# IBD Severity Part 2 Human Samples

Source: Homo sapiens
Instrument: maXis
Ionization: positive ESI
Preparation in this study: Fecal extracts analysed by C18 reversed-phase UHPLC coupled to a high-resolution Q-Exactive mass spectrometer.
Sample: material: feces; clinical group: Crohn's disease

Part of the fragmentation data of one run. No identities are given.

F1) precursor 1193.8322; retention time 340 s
peaks <- data.frame(mz_array = c(413.2671, 414.2703, 415.2744, 431.2779, 605.3962, 605.8984, 606.3996, 803.5435, 804.5472, 805.5504),
  intensity_array = c(88.3, 22.4, 3.9, 3.1, 13.4, 10.5, 4.7, 100.0, 52.6, 13.8))

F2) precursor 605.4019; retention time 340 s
peaks <- data.frame(mz_array = c(309.2587, 355.2638, 373.2733, 392.2472, 401.2533, 401.7539, 410.2579, 410.7600, 411.2625, 605.3965),
  intensity_array = c(12.5, 29.4, 34.7, 11.6, 51.7, 28.6, 100.0, 61.0, 18.0, 95.7))

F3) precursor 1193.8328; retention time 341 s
peaks <- data.frame(mz_array = c(413.2667, 414.2702, 415.2741, 431.2772, 605.3979, 605.8979, 606.3981, 803.5424, 804.5462, 805.5505),
  intensity_array = c(100.0, 24.8, 3.8, 3.5, 6.5, 5.6, 2.8, 93.0, 49.5, 13.7))

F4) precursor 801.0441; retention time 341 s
peaks <- data.frame(mz_array = c(391.2846, 392.2890, 408.3121, 413.2669, 414.2701, 415.2730, 431.2767, 605.3961, 605.8982, 606.3998),
  intensity_array = c(8.1, 2.4, 2.2, 100.0, 19.6, 2.4, 3.6, 16.2, 12.6, 5.5))

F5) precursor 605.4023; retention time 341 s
peaks <- data.frame(mz_array = c(309.2589, 355.2643, 373.2738, 401.2529, 401.7552, 402.2576, 410.2585, 410.7593, 411.2629, 605.3954),
  intensity_array = c(15.2, 25.1, 31.5, 38.5, 20.8, 9.5, 100.0, 59.0, 14.0, 77.6))

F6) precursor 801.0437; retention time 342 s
peaks <- data.frame(mz_array = c(391.2855, 392.2867, 411.2514, 413.2664, 414.2700, 415.2720, 431.2771, 605.3960, 605.8973, 606.3994),
  intensity_array = c(7.6, 2.3, 4.0, 100.0, 18.6, 2.9, 3.4, 11.4, 8.6, 3.7))

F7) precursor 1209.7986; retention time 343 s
peaks <- data.frame(mz_array = c(817.4943, 818.4990, 819.5061, 820.5092, 821.5082, 822.5193, 823.5116, 825.5250, 837.5164, 1209.7888),
  intensity_array = c(10.7, 7.0, 100.0, 45.3, 18.1, 4.7, 6.9, 28.0, 6.8, 15.5))

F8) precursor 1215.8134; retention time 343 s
peaks <- data.frame(mz_array = c(413.2661, 435.2456, 819.5090, 820.5097, 821.5071, 823.5085, 824.5123, 825.5242, 826.5259, 827.5297),
  intensity_array = c(6.6, 12.7, 9.9, 9.7, 14.8, 33.2, 19.7, 100.0, 52.0, 19.5))

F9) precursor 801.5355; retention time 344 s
peaks <- data.frame(mz_array = c(411.2507, 412.2542, 413.2660, 414.2696, 604.3875),
  intensity_array = c(100.0, 27.6, 51.2, 11.9, 2.0))

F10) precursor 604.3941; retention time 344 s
peaks <- data.frame(mz_array = c(408.2415, 409.2492, 409.7517, 417.2483, 418.2561, 426.2530, 426.7537, 427.2557, 602.3719, 602.8741),
  intensity_array = c(15.8, 29.3, 13.2, 15.7, 19.0, 100.0, 58.4, 20.1, 14.7, 11.2))

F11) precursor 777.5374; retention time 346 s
peaks <- data.frame(mz_array = c(325.2533, 326.2549, 353.2490, 355.2640, 371.2578, 372.2608, 373.2718, 389.2684, 390.2720, 391.2834),
  intensity_array = c(25.0, 5.4, 10.2, 11.0, 100.0, 22.4, 17.8, 21.7, 6.0, 7.4))

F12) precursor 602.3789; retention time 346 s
peaks <- data.frame(mz_array = c(355.2710, 371.2532, 408.2467, 411.2589, 417.2495, 417.7538, 426.2523, 426.7500, 427.2545, 427.7564),
  intensity_array = c(9.4, 16.2, 16.5, 14.6, 13.0, 10.2, 100.0, 53.4, 13.9, 11.2))

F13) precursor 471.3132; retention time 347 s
peaks <- data.frame(mz_array = c(412.2534, 427.2154, 428.2211, 433.2328, 434.2337, 445.2281, 446.2271, 447.2400, 463.2329, 471.3077),
  intensity_array = c(5.3, 36.9, 9.3, 13.0, 5.0, 64.8, 12.8, 10.8, 6.9, 100.0))

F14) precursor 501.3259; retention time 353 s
peaks <- data.frame(mz_array = c(95.0854, 119.0863, 131.0856, 133.1001, 175.1479, 247.1343, 265.1444, 437.3045, 438.3029, 501.3217),
  intensity_array = c(8.7, 9.3, 7.9, 7.9, 21.5, 8.0, 11.5, 34.4, 9.3, 100.0))

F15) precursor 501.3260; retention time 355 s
peaks <- data.frame(mz_array = c(119.0850, 173.1324, 175.1470, 199.1504, 219.1391, 244.1806, 247.1345, 437.3110, 455.3229, 501.3193),
  intensity_array = c(7.8, 10.4, 7.2, 7.6, 10.7, 8.0, 18.3, 25.5, 14.8, 100.0))

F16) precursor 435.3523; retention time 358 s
peaks <- data.frame(mz_array = c(135.1146, 175.1476, 215.1816, 357.2777, 358.2804, 395.2261, 396.2335, 413.2359, 431.2471, 432.2528),
  intensity_array = c(13.0, 15.5, 12.0, 55.4, 19.7, 24.1, 13.0, 66.7, 100.0, 21.5))

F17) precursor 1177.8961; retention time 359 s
peaks <- data.frame(mz_array = c(357.2794, 358.2828, 375.2900, 376.2934, 393.3003, 767.5830, 768.5861, 785.5930, 786.5963, 787.6005),
  intensity_array = c(81.6, 20.7, 40.1, 10.0, 7.3, 11.4, 5.7, 100.0, 53.6, 15.1))

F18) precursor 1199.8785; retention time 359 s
peaks <- data.frame(mz_array = c(415.2828, 416.2860, 417.2886, 433.2930, 434.2963, 608.4199, 608.9224, 807.5749, 808.5787, 809.5818),
  intensity_array = c(64.3, 16.0, 2.5, 9.3, 2.4, 3.8, 2.8, 100.0, 52.1, 14.2))

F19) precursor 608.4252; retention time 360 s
peaks <- data.frame(mz_array = c(339.2683, 357.2796, 358.2823, 403.2688, 411.2656, 412.2731, 421.2779, 431.2468, 449.2567, 608.4188),
  intensity_array = c(4.1, 100.0, 27.2, 4.7, 4.4, 8.4, 5.7, 4.4, 7.1, 11.8))

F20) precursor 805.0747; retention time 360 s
peaks <- data.frame(mz_array = c(357.2792, 413.2668, 414.2701, 415.2822, 416.2859, 433.2933, 607.4103, 608.4201, 608.9217, 609.4235),
  intensity_array = c(5.3, 29.0, 8.4, 100.0, 20.3, 15.1, 4.4, 27.2, 21.2, 9.8))

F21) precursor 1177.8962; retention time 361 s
peaks <- data.frame(mz_array = c(357.2796, 358.2829, 375.2900, 376.2934, 393.3013, 767.5828, 783.5768, 785.5926, 786.5961, 787.6002),
  intensity_array = c(74.8, 18.6, 37.2, 10.0, 6.5, 10.1, 8.5, 100.0, 50.4, 14.3))

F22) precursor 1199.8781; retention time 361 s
peaks <- data.frame(mz_array = c(413.2664, 414.2711, 415.2823, 416.2860, 433.2933, 805.5584, 806.5621, 807.5743, 808.5784, 809.5814),
  intensity_array = c(49.2, 14.4, 81.4, 21.7, 12.9, 11.1, 6.7, 100.0, 50.9, 14.0))

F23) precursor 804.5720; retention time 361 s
peaks <- data.frame(mz_array = c(357.2793, 413.2668, 414.2699, 415.2820, 416.2855, 433.2936, 607.4107, 607.9127, 608.4182, 608.9218),
  intensity_array = c(4.6, 100.0, 23.9, 37.2, 6.2, 5.4, 7.5, 5.6, 7.8, 5.5))

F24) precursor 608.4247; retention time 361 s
peaks <- data.frame(mz_array = c(339.2696, 357.2794, 358.2832, 402.2610, 410.2583, 410.7597, 411.2651, 411.7672, 412.2712, 447.2433),
  intensity_array = c(6.9, 100.0, 23.4, 12.2, 61.9, 33.5, 34.8, 12.7, 11.4, 12.5))

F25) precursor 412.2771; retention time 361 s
peaks <- data.frame(mz_array = c(161.1330, 215.1813, 247.1696, 261.1861, 337.2542, 355.2635, 356.2656, 357.2786, 358.2834, 373.2741),
  intensity_array = c(8.1, 8.3, 7.5, 6.6, 17.7, 39.1, 7.9, 100.0, 26.7, 9.4))

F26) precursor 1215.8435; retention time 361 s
peaks <- data.frame(mz_array = c(819.5125, 820.5123, 821.5235, 822.5282, 823.5395, 824.5407, 825.5350, 827.5353, 828.5397, 829.5543),
  intensity_array = c(17.6, 15.6, 81.0, 49.6, 100.0, 47.3, 22.0, 17.6, 7.4, 11.9))

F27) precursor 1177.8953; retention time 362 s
peaks <- data.frame(mz_array = c(357.2793, 358.2835, 375.2896, 376.2927, 767.5809, 783.5761, 784.5799, 785.5921, 786.5949, 787.6001),
  intensity_array = c(89.3, 20.0, 41.6, 10.5, 9.6, 13.6, 9.9, 100.0, 50.0, 13.5))

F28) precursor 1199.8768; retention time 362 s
peaks <- data.frame(mz_array = c(413.2667, 414.2697, 415.2824, 416.2855, 433.2919, 805.5579, 806.5588, 807.5736, 808.5779, 809.5811),
  intensity_array = c(66.4, 17.9, 77.4, 19.9, 12.3, 12.2, 7.8, 100.0, 46.9, 12.8))

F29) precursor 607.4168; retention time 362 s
peaks <- data.frame(mz_array = c(357.2792, 358.2831, 402.2589, 402.7652, 410.2573, 410.7589, 411.2646, 411.7666, 412.2712, 447.2439),
  intensity_array = c(100.0, 20.6, 13.5, 6.8, 27.2, 9.5, 26.0, 10.6, 6.9, 11.4))

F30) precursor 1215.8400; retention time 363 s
peaks <- data.frame(mz_array = c(819.5099, 820.5034, 821.5233, 822.5275, 823.5397, 824.5444, 825.5438, 827.5404, 828.5441, 829.5585),
  intensity_array = c(8.3, 7.3, 62.1, 36.7, 100.0, 49.0, 12.7, 10.7, 4.7, 11.4))

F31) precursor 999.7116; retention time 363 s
peaks <- data.frame(mz_array = c(606.4020, 606.9087, 607.4100, 607.9140, 608.4188, 608.9217, 609.4248, 609.9260, 804.5673, 805.0661),
  intensity_array = c(12.8, 12.4, 89.2, 54.9, 100.0, 64.2, 38.4, 15.2, 9.9, 8.6))

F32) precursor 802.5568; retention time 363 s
peaks <- data.frame(mz_array = c(357.2787, 408.3100, 413.2669, 414.2706, 415.2823, 433.2920, 607.4110, 607.9135, 608.4191, 608.9202),
  intensity_array = c(5.6, 5.6, 100.0, 19.4, 36.2, 5.1, 8.9, 5.9, 13.0, 9.6))

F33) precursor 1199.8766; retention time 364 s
peaks <- data.frame(mz_array = c(413.2674, 414.2689, 415.2823, 416.2872, 433.2946, 805.5598, 806.5585, 807.5723, 808.5779, 809.5765),
  intensity_array = c(81.8, 19.5, 88.8, 20.7, 12.0, 20.3, 12.6, 100.0, 48.5, 17.3))

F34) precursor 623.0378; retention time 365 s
peaks <- data.frame(mz_array = c(331.9530, 393.9684, 413.9799, 455.9854, 475.9940, 477.9879, 540.0052, 541.0089, 558.0154, 623.0325),
  intensity_array = c(8.8, 13.8, 7.5, 12.0, 18.9, 26.3, 76.5, 11.5, 21.1, 100.0))

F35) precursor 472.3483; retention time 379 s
peaks <- data.frame(mz_array = c(95.0858, 121.0638, 161.1334, 178.1243, 255.2118, 365.2791, 394.3096, 412.3198, 413.3243, 472.3439),
  intensity_array = c(16.9, 22.6, 17.7, 19.0, 100.0, 43.5, 40.3, 79.4, 39.7, 25.2))

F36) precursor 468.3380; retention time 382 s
peaks <- data.frame(mz_array = c(98.0610, 126.0548, 144.0676, 172.0616, 190.0700, 191.0731, 247.9701, 253.2001, 255.2114, 412.3237),
  intensity_array = c(10.6, 100.0, 31.2, 20.3, 38.9, 7.9, 7.4, 6.9, 16.3, 21.6))

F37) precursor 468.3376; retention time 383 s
peaks <- data.frame(mz_array = c(84.0443, 98.0599, 102.0544, 126.0549, 127.0576, 144.0648, 172.0618, 190.0717, 255.2099, 394.3113),
  intensity_array = c(7.6, 19.8, 6.4, 100.0, 11.4, 21.9, 17.2, 70.5, 6.4, 6.0))

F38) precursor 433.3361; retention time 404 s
peaks <- data.frame(mz_array = c(95.0851, 107.0853, 133.1025, 147.1173, 161.1347, 173.1334, 255.2118, 256.2160, 271.2065, 273.2224),
  intensity_array = c(18.2, 18.7, 17.4, 30.4, 20.7, 16.3, 100.0, 21.1, 24.5, 88.0))

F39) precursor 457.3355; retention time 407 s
peaks <- data.frame(mz_array = c(121.1005, 133.1015, 163.1487, 175.1480, 177.1631, 189.1649, 235.1675, 263.1645, 317.2105, 457.3321),
  intensity_array = c(12.6, 17.9, 18.8, 33.4, 12.8, 26.6, 17.5, 14.9, 23.7, 100.0))

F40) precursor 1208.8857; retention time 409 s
peaks <- data.frame(mz_array = c(791.5586, 792.5469, 809.5601, 810.5553, 827.5754, 828.5710, 1167.8456, 1185.8677, 1186.8549, 1187.8722),
  intensity_array = c(32.5, 14.7, 67.9, 24.9, 51.7, 31.3, 17.8, 100.0, 36.9, 17.3))

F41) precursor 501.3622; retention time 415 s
peaks <- data.frame(mz_array = c(397.2411, 398.2478, 415.2528, 416.2596, 433.2629, 434.2652, 451.2742, 452.2756, 453.2816, 499.3737),
  intensity_array = c(23.2, 6.7, 49.0, 11.3, 72.0, 14.6, 100.0, 24.7, 4.2, 6.3))

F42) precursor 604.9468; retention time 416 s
peaks <- data.frame(mz_array = c(109.1020, 149.1332, 163.1490, 177.1640, 341.2850, 357.2786, 359.2946, 360.2962, 415.2503, 433.2623),
  intensity_array = c(6.5, 6.0, 6.9, 8.8, 11.3, 16.7, 100.0, 21.2, 13.6, 19.4))

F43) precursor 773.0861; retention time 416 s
peaks <- data.frame(mz_array = c(359.2950, 360.2972, 399.2874, 400.2908, 755.5308, 756.5331),
  intensity_array = c(16.4, 3.6, 100.0, 19.3, 4.9, 2.4))

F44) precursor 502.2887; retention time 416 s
peaks <- data.frame(mz_array = c(397.2416, 398.2451, 415.2520, 416.2543, 433.2629, 434.2679, 451.2740, 452.2756, 453.2801, 499.3727),
  intensity_array = c(26.0, 5.7, 53.2, 16.9, 77.4, 19.1, 100.0, 31.7, 5.8, 4.0))

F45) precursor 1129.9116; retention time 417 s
peaks <- data.frame(mz_array = c(341.2842, 359.2950, 360.2984, 361.3015, 717.5815, 735.5921, 736.5952, 753.6034, 754.6060),
  intensity_array = c(8.0, 100.0, 25.4, 3.3, 2.2, 6.1, 3.0, 10.4, 5.4))

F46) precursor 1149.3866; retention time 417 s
peaks <- data.frame(mz_array = c(399.2882, 400.2906, 587.4368, 587.9352, 772.5755, 773.0775, 773.5817, 774.0821, 775.5839, 776.5869),
  intensity_array = c(100.0, 22.8, 12.2, 11.0, 62.7, 62.2, 37.7, 14.0, 47.6, 21.4))

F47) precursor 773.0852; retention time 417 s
peaks <- data.frame(mz_array = c(341.2879, 357.2788, 359.2955, 360.2994, 399.2872, 400.2911, 401.2940, 557.4160, 755.5280, 756.5324),
  intensity_array = c(2.4, 2.1, 19.2, 4.0, 100.0, 18.8, 3.5, 2.4, 5.0, 2.2))

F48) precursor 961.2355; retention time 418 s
peaks <- data.frame(mz_array = c(359.2972, 360.2981, 399.2863, 587.4337, 587.9354, 736.5551, 737.0538, 764.0716, 772.5812, 773.0778),
  intensity_array = c(100.0, 35.1, 79.1, 44.9, 28.7, 24.6, 26.9, 28.9, 41.8, 61.7))

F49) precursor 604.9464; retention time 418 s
peaks <- data.frame(mz_array = c(163.1498, 177.1633, 195.1380, 341.2829, 357.2796, 359.2947, 360.2994, 397.2419, 415.2520, 433.2610),
  intensity_array = c(9.7, 10.8, 9.2, 9.4, 14.4, 100.0, 27.9, 7.8, 17.6, 16.9))

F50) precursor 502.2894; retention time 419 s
peaks <- data.frame(mz_array = c(397.2410, 398.2494, 415.2529, 416.2535, 433.2629, 434.2681, 451.2743, 452.2773, 499.3766, 500.3818),
  intensity_array = c(22.7, 4.1, 48.2, 16.5, 75.4, 16.8, 100.0, 39.2, 6.4, 7.3))

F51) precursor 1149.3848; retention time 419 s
peaks <- data.frame(mz_array = c(359.2962, 399.2875, 400.2903, 587.4408, 772.5805, 773.0815, 773.5767, 774.0851, 775.5851, 776.5880),
  intensity_array = c(4.6, 100.0, 22.7, 3.9, 34.7, 24.5, 16.1, 4.9, 37.6, 21.9))

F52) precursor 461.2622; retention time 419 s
peaks <- data.frame(mz_array = c(149.0963, 151.0769, 397.2432, 398.2453, 415.2509, 416.2548, 433.2616, 434.2682, 451.2710, 452.2771),
  intensity_array = c(19.4, 9.9, 49.2, 17.2, 69.9, 18.9, 99.4, 37.3, 100.0, 36.3))

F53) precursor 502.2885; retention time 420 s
peaks <- data.frame(mz_array = c(397.2428, 398.2439, 415.2518, 416.2554, 433.2628, 434.2670, 451.2741, 452.2780, 469.2876, 499.3781),
  intensity_array = c(19.4, 5.1, 50.8, 20.1, 65.3, 21.2, 100.0, 29.1, 6.2, 5.5))

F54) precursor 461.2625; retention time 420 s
peaks <- data.frame(mz_array = c(149.0969, 165.0891, 397.2397, 415.2548, 416.2476, 433.2622, 434.2660, 451.2732, 452.2773, 458.3293),
  intensity_array = c(15.2, 10.8, 51.5, 58.1, 12.3, 100.0, 25.4, 71.7, 20.2, 10.9))

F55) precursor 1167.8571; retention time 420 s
peaks <- data.frame(mz_array = c(367.3412, 399.2845, 788.4466, 789.3871, 791.5519, 792.0455, 792.5506, 793.5389, 797.5836, 809.5660),
  intensity_array = c(6.6, 7.2, 7.0, 6.3, 100.0, 10.2, 56.8, 14.1, 7.6, 7.5))

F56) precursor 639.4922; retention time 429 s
peaks <- data.frame(mz_array = c(321.2112, 322.2138, 339.2216, 340.2262, 357.2312, 358.2359, 359.2393, 375.2424, 376.2449, 639.4884),
  intensity_array = c(15.1, 2.4, 60.8, 18.5, 100.0, 22.8, 4.1, 42.4, 11.8, 27.2))

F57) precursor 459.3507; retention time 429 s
peaks <- data.frame(mz_array = c(109.1016, 119.0845, 123.0409, 137.1011, 150.1376, 165.0911, 166.0941, 339.2253, 357.2323, 375.2392),
  intensity_array = c(5.8, 4.0, 3.3, 4.2, 3.3, 100.0, 18.9, 10.4, 10.2, 3.6))

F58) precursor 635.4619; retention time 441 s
peaks <- data.frame(mz_array = c(299.2581, 321.2397, 337.2072, 338.2123, 355.2156, 356.2180, 373.2271, 374.2289, 633.4213, 635.4552),
  intensity_array = c(12.6, 12.5, 40.6, 4.7, 100.0, 24.0, 86.1, 14.2, 9.1, 53.4))

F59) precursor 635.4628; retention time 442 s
peaks <- data.frame(mz_array = c(141.1278, 281.2444, 299.2580, 321.2411, 337.2074, 355.2151, 356.2235, 373.2229, 633.4265, 635.4543),
  intensity_array = c(14.6, 11.7, 58.8, 35.0, 39.8, 100.0, 19.2, 81.3, 21.3, 42.7))

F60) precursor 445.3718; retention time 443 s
peaks <- data.frame(mz_array = c(81.0695, 95.0864, 149.0953, 151.0795, 165.0908, 166.0945, 205.1265, 337.2003, 355.2155, 443.3343),
  intensity_array = c(4.8, 4.0, 4.8, 5.5, 100.0, 10.3, 4.5, 6.6, 17.0, 14.7))

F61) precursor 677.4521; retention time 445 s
peaks <- data.frame(mz_array = c(321.2365, 335.2509, 337.2731, 355.2179, 363.2965, 364.2904, 373.2316, 377.2688, 629.2679, 635.2773),
  intensity_array = c(48.8, 24.4, 28.7, 100.0, 50.4, 41.9, 27.5, 48.4, 31.8, 28.7))

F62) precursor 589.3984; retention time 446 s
peaks <- data.frame(mz_array = c(193.1266, 300.1346, 302.8961, 380.9359, 531.3829, 558.0133, 587.3975, 589.3913),
  intensity_array = c(4.1, 4.3, 4.1, 3.9, 6.3, 4.0, 4.7, 100.0))

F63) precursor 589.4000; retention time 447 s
peaks <- data.frame(mz_array = c(83.0748, 474.7350, 531.3856, 532.4147, 569.3123, 589.3941),
  intensity_array = c(5.0, 4.8, 11.2, 5.9, 5.4, 100.0))

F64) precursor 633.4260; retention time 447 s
peaks <- data.frame(mz_array = c(215.1831, 575.4108, 591.3437, 631.4936, 633.4188),
  intensity_array = c(4.7, 4.7, 4.6, 5.9, 100.0))

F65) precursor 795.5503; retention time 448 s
peaks <- data.frame(mz_array = c(264.9452, 795.5471),
  intensity_array = c(5.1, 100.0))

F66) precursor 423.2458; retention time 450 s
peaks <- data.frame(mz_array = c(84.9590, 98.9759, 116.9849, 121.1026, 135.0002, 335.2228, 359.2356, 363.2172, 377.2352, 378.2387),
  intensity_array = c(9.5, 100.0, 20.9, 8.1, 8.5, 26.5, 7.8, 7.9, 51.7, 18.0))

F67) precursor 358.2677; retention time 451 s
peaks <- data.frame(mz_array = c(95.0860, 98.9752, 109.1006, 116.9860, 177.1223, 189.1218, 198.1272, 207.1319, 335.2260, 358.2636),
  intensity_array = c(7.3, 35.9, 6.0, 10.0, 9.7, 35.8, 100.0, 12.6, 7.3, 13.3))

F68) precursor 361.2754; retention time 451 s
peaks <- data.frame(mz_array = c(67.0538, 69.0709, 95.0861, 98.9752, 116.9851, 168.1169, 177.1236, 189.1226, 198.1263, 361.2721),
  intensity_array = c(9.1, 8.3, 18.4, 100.0, 22.7, 18.5, 32.7, 12.8, 16.3, 37.7))

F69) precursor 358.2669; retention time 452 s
peaks <- data.frame(mz_array = c(98.9756, 109.0998, 116.9857, 168.1180, 177.1205, 189.1217, 198.1275, 207.1333, 335.2247, 358.2637),
  intensity_array = c(35.8, 5.1, 5.6, 4.6, 8.9, 34.5, 100.0, 11.6, 7.6, 19.6))

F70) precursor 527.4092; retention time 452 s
peaks <- data.frame(mz_array = c(189.1213, 198.1274, 358.2631, 358.7641, 359.2663, 359.7696, 377.2380),
  intensity_array = c(3.7, 11.2, 100.0, 41.9, 9.6, 2.3, 5.9))

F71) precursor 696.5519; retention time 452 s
peaks <- data.frame(mz_array = c(358.2629, 358.7658, 359.2668, 361.2717, 362.2743, 527.4048, 527.9067),
  intensity_array = c(34.6, 15.9, 5.2, 100.0, 18.2, 4.2, 3.2))

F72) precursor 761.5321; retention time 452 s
peaks <- data.frame(mz_array = c(80.9478, 82.9436, 359.2282, 361.2704, 363.2232, 377.2365, 378.2403, 379.2341, 423.2418, 424.2465),
  intensity_array = c(2.5, 4.8, 3.3, 9.9, 3.2, 100.0, 21.3, 3.9, 23.3, 7.1))

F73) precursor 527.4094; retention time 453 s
peaks <- data.frame(mz_array = c(189.1230, 198.1269, 207.1329, 358.2627, 358.7654, 359.2659, 359.7696, 360.2600, 377.2374, 525.3521),
  intensity_array = c(4.7, 20.2, 2.1, 100.0, 52.6, 15.5, 4.4, 2.1, 5.8, 2.2))

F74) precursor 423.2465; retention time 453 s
peaks <- data.frame(mz_array = c(84.9604, 98.9756, 99.9791, 116.9886, 317.2198, 333.2162, 335.2259, 363.2160, 377.2367, 378.2397),
  intensity_array = c(14.4, 100.0, 6.6, 12.7, 8.4, 7.7, 20.1, 8.3, 28.7, 8.0))

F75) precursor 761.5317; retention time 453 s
peaks <- data.frame(mz_array = c(80.9478, 360.2245, 361.2713, 363.2220, 377.2365, 378.2393, 379.2395, 423.2405, 424.2454, 425.2614),
  intensity_array = c(3.6, 2.5, 7.9, 3.2, 100.0, 22.7, 5.7, 29.0, 6.5, 2.8))

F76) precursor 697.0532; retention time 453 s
peaks <- data.frame(mz_array = c(358.2628, 358.7664, 361.2715, 362.2763, 363.2794),
  intensity_array = c(18.2, 7.4, 100.0, 15.2, 2.3))

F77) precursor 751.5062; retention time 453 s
peaks <- data.frame(mz_array = c(98.9760, 359.2259, 361.2751, 377.2355, 378.2401, 381.2362, 413.2074, 414.2207, 415.2023, 592.4233),
  intensity_array = c(4.3, 4.7, 4.6, 100.0, 29.6, 4.5, 14.1, 6.4, 5.1, 7.4))

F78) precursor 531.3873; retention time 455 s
peaks <- data.frame(mz_array = c(198.1296, 296.7784, 360.2159, 361.2755, 443.2427, 461.2697, 531.3878),
  intensity_array = c(1.8, 1.8, 2.0, 2.1, 1.8, 3.1, 100.0))

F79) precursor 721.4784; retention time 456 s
peaks <- data.frame(mz_array = c(365.2596, 378.2383, 721.4734),
  intensity_array = c(2.7, 3.2, 100.0))

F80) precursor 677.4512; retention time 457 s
peaks <- data.frame(mz_array = c(290.9842, 343.2263, 650.7656, 677.4440),
  intensity_array = c(1.7, 2.7, 1.6, 100.0))

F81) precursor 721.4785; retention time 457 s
peaks <- data.frame(mz_array = c(215.1468, 216.9206, 244.0577, 438.9820, 721.4690),
  intensity_array = c(4.4, 4.7, 5.5, 4.4, 100.0))

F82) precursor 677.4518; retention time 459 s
peaks <- data.frame(mz_array = c(361.2787, 675.4750, 677.4442),
  intensity_array = c(5.2, 4.0, 100.0))

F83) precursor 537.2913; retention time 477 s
peaks <- data.frame(mz_array = c(363.1700, 407.3144, 437.2717, 438.2771, 441.2185, 498.2719, 508.2499, 509.2919, 510.2918, 537.2869),
  intensity_array = c(4.5, 5.0, 12.0, 10.5, 9.2, 5.3, 5.2, 48.9, 10.7, 100.0))

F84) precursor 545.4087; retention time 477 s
peaks <- data.frame(mz_array = c(159.1182, 417.1950, 545.4032),
  intensity_array = c(3.3, 3.2, 100.0))

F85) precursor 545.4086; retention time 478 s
peaks <- data.frame(mz_array = c(428.6932, 545.4008),
  intensity_array = c(4.2, 100.0))

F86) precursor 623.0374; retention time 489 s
peaks <- data.frame(mz_array = c(351.9598, 393.9704, 415.9731, 455.9887, 475.9953, 477.9903, 540.0063, 541.0099, 558.0146, 623.0316),
  intensity_array = c(8.0, 7.8, 9.8, 12.2, 11.6, 23.8, 82.0, 12.8, 21.2, 100.0))

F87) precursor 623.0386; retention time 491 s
peaks <- data.frame(mz_array = c(393.9713, 413.9760, 455.9873, 457.9920, 475.9943, 477.9897, 540.0052, 541.0103, 558.0153, 623.0331),
  intensity_array = c(16.0, 10.0, 13.4, 8.7, 21.8, 37.3, 86.7, 10.0, 26.3, 100.0))

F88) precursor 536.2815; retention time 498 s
peaks <- data.frame(mz_array = c(91.0561, 181.0826, 463.2829, 508.2714, 536.2737),
  intensity_array = c(10.2, 11.6, 19.4, 9.1, 100.0))

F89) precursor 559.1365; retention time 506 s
peaks <- data.frame(mz_array = c(223.0653, 225.0592, 281.0558, 285.0100, 301.0557, 301.2114, 357.0724, 358.0706, 408.7158, 559.1313),
  intensity_array = c(2.2, 4.8, 1.5, 2.5, 2.0, 2.1, 4.6, 1.9, 1.5, 100.0))

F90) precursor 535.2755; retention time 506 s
peaks <- data.frame(mz_array = c(223.0655, 225.0422, 226.0450, 266.9988, 281.0507, 285.0111, 299.0613, 355.0716, 356.0673, 535.2697),
  intensity_array = c(26.1, 32.4, 11.9, 17.0, 17.0, 33.9, 28.9, 52.5, 20.8, 100.0))

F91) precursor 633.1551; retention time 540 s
peaks <- data.frame(mz_array = c(297.0847, 299.0609, 355.0699, 356.0716, 357.0641, 629.4762, 631.4703, 633.1519),
  intensity_array = c(3.9, 6.3, 7.2, 5.3, 7.5, 4.4, 5.6, 100.0))

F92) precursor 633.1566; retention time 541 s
peaks <- data.frame(mz_array = c(73.0472, 224.0630, 225.0450, 299.0610, 301.0649, 355.0699, 356.0681, 357.0705, 373.1003, 633.1503),
  intensity_array = c(2.0, 2.1, 1.9, 1.6, 1.8, 4.1, 2.0, 4.0, 1.9, 100.0))

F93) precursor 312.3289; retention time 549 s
peaks <- data.frame(mz_array = c(71.0880, 83.0861, 88.0762, 100.0764, 102.0944, 107.0860, 109.1036, 114.0902, 149.1321, 312.3276),
  intensity_array = c(6.2, 10.1, 12.7, 6.6, 8.7, 7.6, 6.7, 7.5, 7.4, 100.0))

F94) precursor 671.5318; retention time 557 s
peaks <- data.frame(mz_array = c(97.1002, 107.0872, 111.1164, 114.0909, 128.1072, 303.3091, 321.3157, 338.3418, 339.3506, 355.2631),
  intensity_array = c(13.5, 8.3, 9.2, 10.3, 8.0, 19.6, 33.5, 100.0, 8.4, 11.4))

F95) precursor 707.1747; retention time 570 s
peaks <- data.frame(mz_array = c(279.1263, 284.8153, 285.0076, 299.0648, 301.0625, 357.0634, 358.0723, 703.5321, 705.4558, 707.1688),
  intensity_array = c(1.6, 2.0, 1.7, 2.8, 1.6, 2.8, 2.0, 1.5, 1.5, 100.0))

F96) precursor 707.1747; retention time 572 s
peaks <- data.frame(mz_array = c(80.9485, 147.0658, 300.0594, 341.0222, 355.0696, 356.0717, 357.0703, 373.0987, 431.0769, 707.1676),
  intensity_array = c(1.3, 1.6, 2.4, 2.4, 3.6, 2.3, 3.7, 2.4, 1.3, 100.0))

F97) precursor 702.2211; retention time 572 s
peaks <- data.frame(mz_array = c(223.0634, 285.0131, 297.0794, 299.0650, 355.0703, 356.0710, 357.0668, 359.0284, 371.1028, 429.0862),
  intensity_array = c(23.8, 18.1, 20.1, 38.4, 100.0, 38.4, 21.3, 26.8, 68.3, 29.0))

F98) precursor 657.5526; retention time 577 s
peaks <- data.frame(mz_array = c(105.0708, 121.1012, 163.1484, 202.1670, 247.2456, 261.1805, 265.2546, 283.2630, 357.2797, 358.2857),
  intensity_array = c(6.2, 6.5, 5.9, 5.7, 10.4, 6.3, 12.1, 9.4, 100.0, 22.7))

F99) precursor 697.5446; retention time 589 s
peaks <- data.frame(mz_array = c(190.9012, 281.0508, 305.1390, 323.2540, 355.0727, 398.2766, 561.2249, 697.5386),
  intensity_array = c(3.5, 2.8, 2.4, 7.5, 2.9, 2.5, 2.0, 100.0))

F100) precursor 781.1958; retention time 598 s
peaks <- data.frame(mz_array = c(223.0633, 299.0657, 355.0713, 356.0703, 357.0717, 371.1042, 373.0971, 430.0877, 431.0833, 781.1865),
  intensity_array = c(5.4, 4.4, 10.3, 7.4, 4.5, 5.3, 4.1, 4.0, 3.2, 100.0))
